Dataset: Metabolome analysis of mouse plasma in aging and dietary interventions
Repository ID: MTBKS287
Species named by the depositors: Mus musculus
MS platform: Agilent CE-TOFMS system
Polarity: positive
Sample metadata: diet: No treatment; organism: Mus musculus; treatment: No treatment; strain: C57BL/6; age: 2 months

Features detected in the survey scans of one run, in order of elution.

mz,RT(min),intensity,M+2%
107.069,2.43,3.5e3,-
297.245,2.43,2.3e3,-
162.995,2.44,3.5e3,-
129.033,2.45,1.2e4,-
64.018,2.47,2.5e3,-
385.298,2.50,2.4e3,-
68.020,2.51,4.1e3,-
164.991,2.51,2.7e3,-
201.112,2.51,2.3e3,-
65.996,2.52,8.7e3,-
182.033,2.52,3.1e3,-
65.963,2.53,8.9e3,-
67.332,2.54,2.4e3,-
66.841,2.55,3.6e3,-
67.370,2.57,2.4e3,-
65.968,2.58,8.9e3,-
66.587,2.59,4.5e3,-
162.995,2.59,3.3e3,-
182.038,2.59,3.1e3,-
87.079,2.59,2.5e3,-
65.939,2.60,9.2e3,-
101.009,2.60,2.8e3,-
66.024,2.61,8.8e3,-
93.057,2.61,5.0e3,-
66.945,2.62,3.3e3,-
66.799,2.63,3.9e3,-
165.014,2.63,2.8e3,-
117.010,2.63,2.6e3,-
68.020,2.64,4.1e3,-
67.417,2.64,2.3e3,-
137.032,2.65,2.6e3,-
64.019,2.65,2.4e3,-
66.375,2.67,6.1e3,-
116.996,2.67,4.5e3,-
162.991,2.68,3.5e3,-
116.986,2.69,4.0e3,-
251.079,2.69,2.3e3,-
311.260,2.70,4.1e3,-
66.230,2.71,7.9e3,-
107.072,2.73,3.7e3,-
66.160,2.75,1.2e4,-
55.037,2.75,9.7e3,-
64.881,2.75,2.2e3,-
311.254,2.77,4.4e3,-
66.691,2.77,4.1e3,-
129.033,2.78,1.2e4,-
65.958,2.78,8.8e3,-
67.138,2.78,4.0e3,-
67.209,2.78,3.0e3,-
65.818,2.81,1.1e4,-
66.526,2.81,4.8e3,-
66.404,2.82,5.8e3,-
67.342,2.82,2.4e3,-
66.827,2.83,3.6e3,-
51.106,2.83,2.3e3,-
66.464,2.84,5.4e3,-
66.917,2.84,3.1e3,-
183.210,2.84,2.3e3,-
66.488,2.85,5.1e3,-
101.009,2.85,2.8e3,-
68.072,2.88,3.0e3,-
267.228,2.90,2.5e3,-
66.512,2.93,4.9e3,-
487.358,2.93,3.1e3,-
97.202,2.93,2.4e3,-
162.991,2.94,3.3e3,-
251.079,2.97,2.4e3,-
129.029,2.98,1.3e4,-
165.021,2.98,2.8e3,-
164.991,2.98,2.7e3,-
66.230,2.99,8.6e3,-
66.343,2.99,6.2e3,-
183.211,2.99,2.5e3,-
311.260,3.00,4.3e3,-
116.986,3.03,4.3e3,-
182.038,3.03,2.7e3,-
197.229,3.03,2.3e3,-
67.026,3.05,3.1e3,-
117.010,3.05,2.5e3,-
385.290,3.05,2.3e3,-
267.228,3.07,2.3e3,-
83.149,3.10,2.4e3,-
164.992,3.11,3.0e3,-
67.219,3.11,2.9e3,-
165.021,3.11,2.8e3,-
116.996,3.12,4.6e3,-
162.995,3.12,3.7e3,-
67.238,3.12,2.8e3,-
66.502,3.13,5.1e3,-
66.160,3.15,1.3e4,-
487.358,3.15,2.8e3,-
311.254,3.17,4.6e3,-
64.947,3.17,2.2e3,-
66.324,3.18,6.4e3,-
67.550,3.18,2.3e3,-
97.172,3.21,3.6e3,-
67.408,3.21,2.4e3,-
67.526,3.21,2.2e3,-
66.512,3.22,5.0e3,-
297.245,3.22,2.6e3,-
